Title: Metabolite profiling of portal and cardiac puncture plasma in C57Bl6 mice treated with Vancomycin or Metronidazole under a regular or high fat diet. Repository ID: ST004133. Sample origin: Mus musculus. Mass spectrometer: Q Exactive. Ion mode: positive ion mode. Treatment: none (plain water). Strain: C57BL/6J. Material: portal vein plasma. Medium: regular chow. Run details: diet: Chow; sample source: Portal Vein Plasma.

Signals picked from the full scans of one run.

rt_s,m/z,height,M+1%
291,162.075,8.1e5,-
293,372.256,3.2e5,-
293,164.037,2.1e5,-
294,383.113,5.0e5,-
294,391.098,4.8e5,-
295,387.065,8.0e5,-
295,138.042,7.7e5,-
295,386.143,5.5e5,-
295,139.049,2.1e5,-
295,200.100,5.4e5,-
295,224.057,6.7e5,-
295,640.522,4.1e5,-
296,181.089,8.8e5,-
296,408.449,1.9e5,-
296,271.090,2.0e6,-
296,366.099,5.9e5,-
296,151.095,4.4e5,-
297,463.267,8.0e5,-
297,539.281,3.3e5,-
297,160.129,2.9e5,-
297,640.515,1.9e5,-
297,144.065,4.9e5,-
298,462.264,2.6e6,-
298,481.278,1.1e6,-
298,272.094,2.9e5,-
298,538.278,1.2e6,-
298,499.288,9.5e5,-
298,162.075,9.4e5,-
298,342.136,4.6e5,-
299,163.059,2.0e6,-
299,269.086,1.3e6,-
299,244.077,1.1e6,-
299,127.038,2.2e6,-
299,109.028,6.3e5,-
299,378.082,5.5e5,-
299,365.102,4.6e5,-
299,275.991,2.4e5,-
299,168.064,2.4e5,-
299,360.147,8.2e5,-
299,410.048,2.8e5,-
299,186.075,2.7e5,-
299,219.025,2.6e5,-
299,99.043,2.4e5,-
300,97.028,1.9e6,-
300,136.038,1.1e6,-
300,651.529,8.3e5,48
300,204.085,4.5e5,-
300,325.110,2.8e5,-
300,177.065,2.5e5,-
300,290.073,2.0e5,-
300,86.031,2.0e5,-
300,366.099,4.3e5,-
300,383.113,3.6e5,-
300,641.544,2.6e5,-
300,126.021,1.9e5,-
300,169.027,1.8e5,-
301,80.027,6.2e5,-
301,583.320,2.1e5,-
301,344.079,4.3e5,-
301,154.049,2.1e6,8
301,625.514,1.3e6,51
301,81.025,1.2e6,-
301,235.091,3.0e5,-
301,227.149,6.8e5,-
301,613.514,3.0e5,-
302,623.498,4.3e5,45
302,462.264,3.0e5,-
303,481.278,4.0e5,-
303,517.299,2.8e5,-
303,533.322,1.7e6,-
303,630.548,6.5e5,26
303,499.288,2.6e5,-
303,597.483,2.5e5,-
303,538.278,2.4e5,-
303,244.152,2.2e5,-
303,580.412,1.9e5,-
303,80.027,3.6e5,-
304,551.392,2.6e5,-
304,130.060,1.9e5,-
304,181.052,3.1e5,-
305,601.515,1.4e6,44
305,603.531,3.0e6,43
305,474.324,2.6e5,-
305,660.465,2.6e5,35
305,631.946,2.8e5,-
305,493.350,2.2e5,65
306,466.172,4.7e5,33
306,522.371,2.5e5,-
306,268.102,1.2e6,11
306,83.060,9.8e5,-
306,152.056,6.0e5,-
306,301.137,2.9e5,-
306,449.146,2.5e5,-
306,494.204,2.2e5,-
306,551.894,1.9e5,-
306,151.096,8.5e5,-
306,172.096,7.6e5,13
306,577.514,4.7e5,40
306,631.445,3.4e5,53
306,522.873,2.2e5,35
307,575.499,2.9e6,38
307,140.999,4.5e5,-
307,416.282,3.5e5,-
307,74.096,1.7e6,-
308,202.052,2.6e5,-
308,226.127,2.4e5,-
308,347.064,2.3e5,-
308,348.066,4.1e5,18
308,190.106,6.2e5,-
309,391.099,9.0e5,15
309,602.425,4.7e5,79
309,102.127,2.6e5,-
309,390.102,2.5e5,-
309,196.125,1.9e5,-
309,74.096,1.9e6,-
309,239.147,1.4e6,13
309,81.025,4.4e5,-
309,212.088,2.2e5,-
309,219.025,3.1e5,-
309,573.404,3.9e5,-
309,711.498,2.3e5,-
310,263.072,1.1e6,-
310,307.024,5.1e5,-
310,364.119,3.2e5,-
310,256.174,6.0e5,-
310,342.137,2.8e5,-
310,328.230,7.5e5,18
310,140.999,4.6e5,-
310,682.477,3.8e5,65
310,573.906,3.1e5,52
311,283.173,2.3e6,15
311,298.112,1.2e6,-
311,358.240,2.2e5,-
311,81.025,3.9e5,-
311,223.987,2.4e5,-
311,240.179,3.5e5,-
311,544.384,3.4e5,-
312,301.203,6.5e5,17
312,284.204,3.5e5,-
312,235.091,2.8e5,-
312,116.070,1.9e5,-
312,166.071,4.2e5,-
312,305.154,3.8e5,-
312,544.886,2.4e5,-
312,268.077,2.2e5,-
313,74.096,2.3e6,-
313,320.094,4.2e5,15
313,85.039,2.1e5,-
313,168.122,2.0e5,-
313,653.458,4.7e5,54
313,103.050,3.4e5,-
314,280.148,8.3e5,-
314,273.046,7.0e5,12
315,137.045,6.0e5,-
315,238.092,4.5e5,-
315,505.386,2.1e5,59
315,178.089,4.8e5,10
315,624.437,4.4e5,35
316,260.073,1.2e6,-
316,515.363,2.3e5,-
316,114.091,3.3e5,8
316,624.938,3.1e5,-
316,402.267,2.3e5,26
318,74.096,2.3e6,-
318,80.020,1.0e6,-
318,595.417,3.9e5,-
318,81.025,2.8e5,-
318,257.111,2.4e5,-
318,704.491,3.2e5,65
319,233.061,8.3e5,10
319,595.919,2.6e5,-
320,277.087,1.7e6,-
320,550.625,1.5e6,41
320,80.020,9.8e5,-
320,566.396,2.6e5,29
320,176.091,2.1e5,-
321,212.057,4.5e5,-
321,522.594,3.0e5,43
321,675.971,2.6e5,-
322,158.026,1.2e6,-
322,80.020,8.3e5,-
322,675.470,2.9e5,-
322,211.043,2.3e5,-
324,267.135,3.5e5,-
324,130.049,3.3e5,-
324,182.128,2.8e5,6
324,342.137,2.6e5,-
324,212.031,1.8e5,-
324,74.096,2.6e6,-
324,244.060,8.8e5,11
324,646.450,3.8e5,66
324,222.078,3.3e5,10
324,527.400,3.0e5,60
324,196.153,2.8e5,-
324,173.077,2.0e5,-
324,80.024,2.1e6,10
324,130.158,1.0e6,-
324,83.060,8.5e5,5
324,460.308,2.0e5,-
325,144.008,2.1e5,-
